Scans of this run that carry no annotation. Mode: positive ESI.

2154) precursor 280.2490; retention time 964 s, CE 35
149.107=341
150.017=30
162.867=49
166.985=104
180.174=76
201.004=36
204.858=999
205.837=172
233.054=42
234.202=49
234.998=136
237.958=65
238.993=86
240.116=98
249.167=61
261.077=80
262.074=153
263.023=101

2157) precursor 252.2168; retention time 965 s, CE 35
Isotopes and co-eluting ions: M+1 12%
197.178=11
207.126=999
208.159=92
209.208=11
210.965=11
212.866=11
235.190=17

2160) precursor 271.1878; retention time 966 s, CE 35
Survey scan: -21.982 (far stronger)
84.943=66
113.004=40
127.051=113
143.144=32
147.070=45
205.048=52
223.765=47
224.980=270
226.278=34
227.162=81
229.044=364
229.938=675
231.024=999
242.909=64
252.078=203
253.137=291
254.011=69
255.128=66

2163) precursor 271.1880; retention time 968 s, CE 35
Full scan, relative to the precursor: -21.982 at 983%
85.004=82
125.135=35
126.962=110
210.813=46
224.060=36
225.125=239
226.058=61
228.962=391
229.967=772
230.944=999
234.985=48
241.999=42
247.198=58
251.168=39
252.051=66
253.145=442
254.036=115
254.938=114

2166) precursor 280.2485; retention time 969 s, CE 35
148.988=281
150.082=47
162.922=71
167.008=89
179.995=55
204.850=999
205.797=141
223.173=22
234.104=29
235.047=78
237.863=89
239.001=74
239.939=99
249.089=57
257.877=22
261.181=51
262.087=115
263.005=99

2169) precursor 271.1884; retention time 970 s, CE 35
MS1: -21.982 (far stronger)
85.057=43
126.951=108
135.069=41
193.038=35
197.249=33
214.268=38
224.240=62
225.054=114
226.213=61
227.104=91
228.105=73
228.991=213
229.967=557
230.935=999
234.920=42
252.297=88
253.152=364
254.046=86

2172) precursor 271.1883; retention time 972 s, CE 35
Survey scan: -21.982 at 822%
85.061=46
130.960=34
225.031=144
226.226=42
227.108=47
228.980=317
229.899=582
230.973=999
235.296=92
243.272=45
246.811=58
247.851=99
248.759=53
250.099=56
252.042=104
253.061=420
254.015=41
257.138=35

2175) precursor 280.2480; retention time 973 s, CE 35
148.957=311
162.910=49
167.076=85
180.136=74
204.823=999
205.898=82
207.057=19
232.982=28
234.008=29
234.948=144
237.827=53
239.006=57
240.048=98
249.026=31
260.766=21
262.045=129
263.027=91
265.002=26

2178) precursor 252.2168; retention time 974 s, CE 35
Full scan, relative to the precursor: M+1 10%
197.174=12
207.084=999
208.071=90
213.128=12
234.010=11
235.171=16

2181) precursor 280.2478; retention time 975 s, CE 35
149.076=278
149.947=30
163.007=53
167.067=125
180.087=68
204.832=999
205.884=106
233.162=30
234.250=33
235.081=92
237.860=58
238.933=39
239.994=104
245.138=31
249.061=56
261.147=60
262.091=127
263.038=93

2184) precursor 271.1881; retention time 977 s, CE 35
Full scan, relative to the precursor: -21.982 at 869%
113.098=23
127.059=150
140.907=27
159.168=31
223.796=60
224.948=375
226.239=77
227.063=58
228.953=467
229.964=673
230.973=999
235.103=41
244.162=24
246.762=33
247.819=120
248.758=105
253.139=500
254.049=106

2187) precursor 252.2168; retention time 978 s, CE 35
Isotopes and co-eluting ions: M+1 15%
151.159=11
207.107=999
208.104=138
209.075=14
211.002=10
212.027=14

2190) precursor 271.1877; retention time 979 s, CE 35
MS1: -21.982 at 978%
85.074=79
127.163=95
212.194=37
223.788=55
225.150=486
226.197=34
227.045=34
229.135=431
230.004=550
230.852=999
235.064=59
242.990=35
244.241=35
248.047=42
248.856=71
252.107=87
253.196=362
255.220=74

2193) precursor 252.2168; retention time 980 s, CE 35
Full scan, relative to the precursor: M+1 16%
151.070=13
197.140=12
207.082=999
208.129=100
209.261=17

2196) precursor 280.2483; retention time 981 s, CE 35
130.089=38
147.143=29
149.005=394
150.058=37
167.064=133
180.127=53
204.826=999
205.925=191
233.083=32
234.109=38
235.115=116
237.875=64
238.941=69
239.960=89
249.016=65
261.041=64
262.138=154
263.096=96

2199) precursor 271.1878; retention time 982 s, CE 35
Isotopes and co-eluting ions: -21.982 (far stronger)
85.053=102
135.132=46
147.097=49
148.097=45
211.175=67
213.100=44
224.912=427
226.055=123
228.985=537
229.942=635
230.982=999
235.100=59
246.780=64
248.258=103
248.863=110
252.165=184
253.059=493
254.027=168

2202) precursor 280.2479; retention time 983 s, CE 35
149.138=359
163.001=24
166.951=91
180.150=44
204.898=999
206.044=103
220.843=16
232.970=22
234.149=72
235.069=101
239.016=75
240.126=72
243.270=20
249.110=70
261.026=53
262.096=115
263.147=113
265.161=34

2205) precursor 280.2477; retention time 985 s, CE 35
145.098=20
149.039=308
150.044=29
162.926=48
167.048=97
180.144=67
204.874=999
205.996=129
233.134=24
234.145=69
235.006=80
237.948=68
238.916=57
240.152=85
243.236=16
261.100=55
262.097=121
263.005=80

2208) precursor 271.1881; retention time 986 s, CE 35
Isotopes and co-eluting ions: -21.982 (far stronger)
85.089=47
126.868=95
141.155=29
223.902=37
225.037=211
226.111=61
227.127=71
229.004=380
229.954=585
230.975=999
242.935=60
244.129=25
246.832=54
248.032=141
248.866=92
252.146=144
253.074=440
254.133=87

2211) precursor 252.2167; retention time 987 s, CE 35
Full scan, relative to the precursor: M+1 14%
197.016=14
207.115=999
208.081=100
209.176=11
211.035=11
235.041=26

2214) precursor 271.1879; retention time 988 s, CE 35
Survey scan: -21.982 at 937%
126.850=112
157.993=23
211.208=25
225.210=234
226.195=84
228.992=249
229.911=504
230.926=999
233.938=21
241.983=62
243.022=24
247.149=66
248.053=54
248.807=69
251.937=116
253.066=321
254.141=74
255.163=28

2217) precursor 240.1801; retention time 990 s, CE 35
195.082=999
196.079=66
198.959=13
205.152=12
223.184=15

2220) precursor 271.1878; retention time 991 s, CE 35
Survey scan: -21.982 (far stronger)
127.134=85
135.180=40
141.058=78
217.247=39
224.018=44
225.106=317
226.090=66
226.989=40
228.973=420
229.826=527
230.966=999
235.240=60
245.044=37
246.730=64
248.739=97
252.076=155
253.110=437
254.108=45

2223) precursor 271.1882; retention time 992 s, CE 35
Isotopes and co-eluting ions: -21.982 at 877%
126.951=148
135.091=43
141.109=74
159.042=45
187.219=31
189.165=29
215.169=32
225.118=413
226.122=96
228.911=433
229.824=445
230.824=999
234.233=40
235.159=33
246.892=60
253.211=332
254.240=123
255.232=28

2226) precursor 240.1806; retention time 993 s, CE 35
187.111=11
195.072=999
196.124=62
221.103=13

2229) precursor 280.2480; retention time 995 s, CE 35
130.145=23
149.007=296
163.069=33
166.996=105
180.105=62
201.209=31
204.875=999
205.981=137
233.255=58
234.044=44
234.979=91
237.924=71
239.029=52
240.088=75
249.153=41
261.199=43
262.191=126
263.150=83

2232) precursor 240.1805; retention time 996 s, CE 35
195.087=999
196.130=68
223.107=11

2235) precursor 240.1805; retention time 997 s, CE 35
195.048=999
196.103=61

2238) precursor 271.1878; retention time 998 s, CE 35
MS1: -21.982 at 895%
84.986=116
126.830=201
179.087=32
198.243=37
211.126=35
224.021=62
225.119=236
226.148=90
227.106=63
228.940=386
229.898=532
230.948=999
242.139=62
242.923=59
250.765=33
253.256=239
254.147=106
255.165=101

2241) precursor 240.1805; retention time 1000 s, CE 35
195.065=999
196.204=78

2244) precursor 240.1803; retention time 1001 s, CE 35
195.089=999
196.118=64

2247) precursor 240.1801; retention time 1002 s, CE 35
195.118=999
196.216=81

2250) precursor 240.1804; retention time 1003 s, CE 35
195.076=999
196.127=64

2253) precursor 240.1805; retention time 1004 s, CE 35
195.102=999
196.152=62

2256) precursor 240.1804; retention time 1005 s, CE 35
195.081=999
196.203=55

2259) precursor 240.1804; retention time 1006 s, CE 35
195.042=999
196.077=81

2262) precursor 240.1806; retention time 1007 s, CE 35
195.085=999
196.184=69

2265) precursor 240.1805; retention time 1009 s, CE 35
195.067=999
196.187=69

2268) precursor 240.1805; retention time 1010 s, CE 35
195.095=999
196.169=66

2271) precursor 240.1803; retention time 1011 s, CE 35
195.130=999
196.112=67

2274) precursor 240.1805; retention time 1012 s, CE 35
195.038=999
196.168=74

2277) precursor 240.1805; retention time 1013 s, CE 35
195.143=999
196.144=68

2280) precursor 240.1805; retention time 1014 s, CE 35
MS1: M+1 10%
195.104=999
196.105=74

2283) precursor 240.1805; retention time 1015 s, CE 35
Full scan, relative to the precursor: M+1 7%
195.124=999
196.167=86

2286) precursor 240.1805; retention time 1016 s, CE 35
195.119=999
196.102=76

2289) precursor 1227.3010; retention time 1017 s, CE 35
782.167=575
839.963=357
996.068=999
1091.656=965
1154.224=362
1162.546=486
1224.865=846

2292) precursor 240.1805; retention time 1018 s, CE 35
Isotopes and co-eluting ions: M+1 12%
195.131=999
196.097=69

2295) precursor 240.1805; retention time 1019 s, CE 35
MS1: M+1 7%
195.114=999
196.096=79

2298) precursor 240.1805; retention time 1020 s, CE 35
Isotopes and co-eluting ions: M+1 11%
195.088=999
196.093=69

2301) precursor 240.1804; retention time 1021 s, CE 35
195.111=999
196.065=49

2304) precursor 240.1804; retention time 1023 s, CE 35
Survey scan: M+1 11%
195.075=999
196.208=56

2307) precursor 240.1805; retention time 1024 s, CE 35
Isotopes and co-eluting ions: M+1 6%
195.053=999
196.123=59

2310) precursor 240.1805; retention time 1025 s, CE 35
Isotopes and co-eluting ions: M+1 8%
195.077=999
196.198=72

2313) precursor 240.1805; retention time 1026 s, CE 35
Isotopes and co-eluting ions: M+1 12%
195.088=999
196.074=67

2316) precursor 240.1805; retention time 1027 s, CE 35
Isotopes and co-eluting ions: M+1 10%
195.095=999
196.199=64

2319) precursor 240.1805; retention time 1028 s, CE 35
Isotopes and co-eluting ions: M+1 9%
195.108=999
196.107=67

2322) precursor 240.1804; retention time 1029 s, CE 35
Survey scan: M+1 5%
195.118=999
196.101=52

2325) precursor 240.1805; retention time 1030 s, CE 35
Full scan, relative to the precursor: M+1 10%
195.122=999
196.106=65

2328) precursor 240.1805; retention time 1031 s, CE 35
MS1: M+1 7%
195.056=999
196.189=64

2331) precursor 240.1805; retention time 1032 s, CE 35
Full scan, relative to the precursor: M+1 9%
195.103=999
196.163=73

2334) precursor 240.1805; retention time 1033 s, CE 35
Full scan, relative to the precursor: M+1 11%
195.096=999
196.128=69

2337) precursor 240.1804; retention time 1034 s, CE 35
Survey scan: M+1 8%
195.118=999
196.109=71

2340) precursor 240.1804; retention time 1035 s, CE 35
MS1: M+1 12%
195.130=999
196.120=63

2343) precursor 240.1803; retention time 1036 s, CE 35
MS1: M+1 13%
195.128=999
196.123=65

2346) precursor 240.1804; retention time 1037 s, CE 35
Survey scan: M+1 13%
195.069=999
196.094=64

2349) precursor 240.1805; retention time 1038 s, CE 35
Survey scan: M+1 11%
195.062=999
196.105=67

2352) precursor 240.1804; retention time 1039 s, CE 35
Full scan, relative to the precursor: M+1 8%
195.094=999
196.111=72

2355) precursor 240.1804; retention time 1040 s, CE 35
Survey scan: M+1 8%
195.161=999
196.224=63

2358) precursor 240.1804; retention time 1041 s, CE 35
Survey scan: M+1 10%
195.060=999
196.099=64

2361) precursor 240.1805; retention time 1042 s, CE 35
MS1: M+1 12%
195.047=999
196.118=70

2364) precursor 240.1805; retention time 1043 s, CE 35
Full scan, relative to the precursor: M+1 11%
195.097=999
196.098=76

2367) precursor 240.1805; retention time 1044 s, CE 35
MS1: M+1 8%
195.094=999
196.108=70

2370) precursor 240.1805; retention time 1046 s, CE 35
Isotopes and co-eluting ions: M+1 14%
195.106=999
196.077=72

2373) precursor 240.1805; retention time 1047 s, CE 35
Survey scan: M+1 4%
195.082=999
196.186=72

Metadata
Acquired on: LTQ-FT (Thermo Fisher Scientific)
Run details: blank or medium control
Data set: Lotus japonicus flower metabolite analysis
